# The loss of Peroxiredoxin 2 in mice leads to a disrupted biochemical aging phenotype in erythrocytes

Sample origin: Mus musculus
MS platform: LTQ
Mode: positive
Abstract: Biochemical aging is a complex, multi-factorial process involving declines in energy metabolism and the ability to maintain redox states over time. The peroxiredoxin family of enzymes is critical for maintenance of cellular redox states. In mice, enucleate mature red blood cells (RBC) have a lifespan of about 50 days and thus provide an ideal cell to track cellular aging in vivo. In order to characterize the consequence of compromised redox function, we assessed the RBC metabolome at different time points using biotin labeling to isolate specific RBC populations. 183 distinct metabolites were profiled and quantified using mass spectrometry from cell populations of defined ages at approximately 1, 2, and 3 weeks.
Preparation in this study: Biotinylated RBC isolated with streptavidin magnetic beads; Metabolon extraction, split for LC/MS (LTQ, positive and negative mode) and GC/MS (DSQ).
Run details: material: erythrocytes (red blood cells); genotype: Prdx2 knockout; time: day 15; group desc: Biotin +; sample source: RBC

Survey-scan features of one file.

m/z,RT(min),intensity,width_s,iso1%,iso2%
352.2,4.65,1.7e4,5,-,-
639.1,4.66,2.7e4,2,-,-
402.4,4.66,1.9e4,11,-,-
357.2,4.66,1.6e4,4,-,-
142.1,4.66,1.4e4,5,-,-
319.2,4.66,1.4e4,3,-,-
624.1,4.66,1.1e4,4,-,-
810.9,4.67,6.6e4,4,-,-
826.3,4.67,5.1e4,2,54,-
104.2,4.67,5.0e4,2,-,-
410.1,4.67,3.6e4,15,-,-
810.0,4.67,3.1e4,3,-,-
193.1,4.67,3.0e4,11,-,-
523.8,4.67,2.7e4,3,46,-
813.0,4.67,2.0e4,2,-,-
433.3,4.67,1.9e4,3,-,-
484.3,4.67,1.8e4,2,-,-
641.3,4.67,1.6e4,2,-,-
375.2,4.67,1.5e4,3,-,-
326.3,4.67,1.2e4,6,-,-
828.7,4.67,1.1e4,2,-,-
405.2,4.67,1.1e4,13,-,-
825.1,4.67,1.0e4,2,-,-
415.2,4.67,9.9e3,5,-,-
648.5,4.67,9.7e3,5,-,-
411.7,4.67,7.2e4,17,-,-
188.0,4.67,5.5e4,3,-,-
241.1,4.67,4.9e4,3,-,-
661.2,4.67,2.6e4,3,-,-
646.0,4.67,2.2e4,2,-,-
385.3,4.67,2.1e4,23,-,-
662.5,4.67,2.0e4,2,-,-
643.8,4.67,1.7e4,3,-,-
489.3,4.67,1.7e4,2,-,-
303.2,4.67,1.6e4,9,-,-
372.2,4.67,1.4e4,6,-,-
425.5,4.67,1.2e4,4,-,-
656.9,4.67,1.2e4,2,-,-
806.9,4.67,1.1e4,3,-,-
245.1,4.68,5.9e4,3,-,-
281.9,4.68,4.8e4,2,-,-
222.3,4.68,3.6e4,3,-,-
541.3,4.68,2.8e4,3,-,-
532.5,4.68,2.6e4,2,-,-
263.1,4.68,1.8e4,5,-,-
534.1,4.68,1.5e4,4,-,-
382.5,4.68,1.2e4,3,-,-
381.6,4.68,1.1e4,3,-,-
545.6,4.68,1.0e4,6,-,-
669.7,4.68,1.0e4,2,-,-
379.0,4.68,1.0e4,1,-,-
240.1,4.69,3.1e4,7,-,-
542.2,4.69,2.1e4,2,-,-
355.2,4.69,2.0e4,3,-,-
673.2,4.69,1.2e4,3,-,-
339.2,4.69,1.2e4,10,-,-
340.3,4.69,1.2e4,4,-,-
540.4,4.69,1.1e4,4,-,-
350.2,4.69,1.0e4,5,-,-
551.1,4.69,4.6e4,3,23,11
550.2,4.69,3.7e4,3,-,-
552.2,4.69,3.0e4,3,-,-
682.9,4.69,2.8e4,2,64,-
316.2,4.69,2.3e4,7,-,-
317.2,4.69,2.2e4,2,-,-
309.1,4.69,1.6e4,16,-,-
679.3,4.69,1.4e4,2,-,-
275.2,4.69,1.3e4,3,-,-
533.1,4.69,1.3e4,1,-,-
674.4,4.69,1.3e4,2,-,-
685.5,4.69,1.3e4,2,-,-
400.3,4.69,1.1e4,3,-,-
694.2,4.70,4.1e4,2,-,-
689.9,4.70,3.8e4,2,-,-
281.1,4.70,2.5e4,4,-,-
547.2,4.70,1.6e4,2,-,-
564.4,4.70,1.6e4,3,-,-
435.9,4.70,1.3e4,3,-,-
549.1,4.70,1.2e4,4,-,-
537.3,4.70,1.2e4,5,-,-
705.2,4.71,3.9e4,3,-,-
700.9,4.71,2.0e4,2,27,-
345.4,4.71,1.4e4,4,-,-
565.2,4.71,1.2e4,2,-,-
692.2,4.71,1.1e4,2,-,-
567.8,4.72,6.8e4,2,60,-
576.4,4.72,5.1e4,3,-,-
315.2,4.72,3.7e4,3,-,-
707.6,4.72,2.8e4,2,-,-
390.2,4.72,2.7e4,4,-,-
408.6,4.72,1.8e4,9,-,-
563.7,4.72,1.4e4,3,-,-
696.4,4.72,1.3e4,2,53,-
708.9,4.72,1.1e4,2,70,-
440.2,4.72,6.4e4,3,-,-
577.5,4.72,5.5e4,2,39,-
716.1,4.72,5.4e4,2,-,-
578.3,4.72,2.7e4,3,-,-
722.9,4.72,2.7e4,2,-,-
566.0,4.72,2.4e4,1,-,-
570.7,4.72,1.4e4,4,-,-
361.3,4.72,1.2e4,4,-,-
666.3,4.72,1.0e4,3,-,-
341.3,4.72,9.9e3,4,-,-
738.0,4.73,5.3e4,2,-,-
445.3,4.73,4.8e4,3,-,-
548.2,4.73,3.1e4,4,-,-
583.8,4.73,3.1e4,2,-,-
580.3,4.73,3.1e4,2,-,-
590.6,4.73,2.6e4,2,-,-
579.5,4.73,2.1e4,3,-,-
588.7,4.73,2.1e4,2,-,-
423.1,4.73,1.8e4,6,-,-
596.0,4.74,6.0e4,2,-,-
592.2,4.74,3.9e4,4,-,-
599.8,4.74,3.7e4,2,-,-
751.0,4.74,2.3e4,2,-,-
725.2,4.74,2.3e4,2,28,-
407.1,4.74,1.8e4,2,-,-
731.9,4.74,1.1e4,3,-,-
738.4,4.74,2.3e4,3,-,-
425.4,4.74,1.6e4,2,-,-
340.4,4.74,1.5e4,2,-,-
747.4,4.74,1.4e4,2,-,-
834.9,4.74,9.9e3,2,-,-
617.2,4.75,6.0e4,2,-,-
489.3,4.75,4.8e4,2,34,-
755.8,4.75,3.6e4,2,39,-
178.1,4.75,3.5e4,32,-,-
598.1,4.75,3.4e4,2,-,-
610.2,4.75,3.4e4,3,-,-
521.1,4.75,3.0e4,2,-,-
606.8,4.75,2.5e4,3,-,-
605.9,4.75,1.9e4,2,-,-
416.5,4.75,1.9e4,4,-,-
498.3,4.75,1.4e4,4,-,-
468.0,4.75,1.3e4,4,-,-
466.9,4.75,1.3e4,4,-,-
766.6,4.75,1.3e4,3,-,-
550.7,4.75,1.1e4,2,-,-
772.3,4.76,7.1e4,2,-,-
615.7,4.76,4.6e4,2,-,-
413.3,4.76,2.4e4,3,-,-
768.2,4.76,1.9e4,4,-,-
522.9,4.76,1.6e4,5,-,-
336.2,4.76,1.3e4,7,-,-
797.2,4.76,1.0e4,3,-,-
624.7,4.76,6.8e4,2,-,-
784.5,4.76,4.7e4,2,-,-
632.6,4.76,4.2e4,3,-,-
794.7,4.76,3.6e4,2,-,-
520.3,4.76,2.8e4,2,-,-
525.6,4.76,2.1e4,3,-,-
503.1,4.76,1.7e4,2,-,-
806.9,4.76,1.3e4,2,-,-
506.0,4.76,1.3e4,2,51,-
512.2,4.76,1.1e4,6,-,-
510.3,4.76,1.1e4,2,-,-
511.1,4.76,1.1e4,4,-,-
533.4,4.77,6.3e4,2,-,-
627.8,4.77,6.1e4,2,-,-
810.4,4.77,3.1e4,5,-,-
524.4,4.77,2.9e4,2,-,-
646.3,4.77,2.1e4,1,-,-
513.2,4.77,1.8e4,2,-,-
785.2,4.77,1.6e4,2,-,-
523.3,4.77,1.4e4,5,-,-
292.1,4.77,1.3e4,4,-,-
367.3,4.77,1.3e4,6,-,-
351.3,4.77,1.2e4,4,-,-
263.2,4.77,1.1e4,3,-,-
776.6,4.77,9.9e3,2,-,-
307.2,4.78,7.1e4,2,28,-
636.8,4.78,7.1e4,2,-,-
805.4,4.78,7.0e4,3,82,-
803.9,4.78,6.8e4,2,47,-
815.8,4.78,5.1e4,3,-,-
536.5,4.78,4.6e4,2,-,-
795.5,4.78,4.0e4,2,-,-
791.4,4.78,2.5e4,2,-,-
800.5,4.78,2.4e4,2,-,-
409.2,4.78,2.4e4,4,-,-
798.4,4.78,1.2e4,2,-,-
377.4,4.78,1.0e4,5,-,-
642.2,4.78,6.8e4,2,-,-
359.3,4.78,4.5e4,3,-,-
537.8,4.78,3.3e4,4,-,-
809.3,4.78,3.2e4,2,-,-
387.2,4.78,2.9e4,2,-,-
274.2,4.78,2.5e4,2,-,-
802.4,4.78,1.9e4,2,-,-
373.3,4.78,1.8e4,2,-,-
399.3,4.78,1.7e4,3,-,-
832.4,4.78,1.5e4,2,-,-
801.0,4.78,1.5e4,2,-,-
337.4,4.78,1.5e4,7,-,-
320.1,4.78,1.4e4,4,-,-
381.6,4.78,1.3e4,2,-,-
424.3,4.78,1.2e4,4,-,-
428.1,4.78,1.2e4,2,-,-
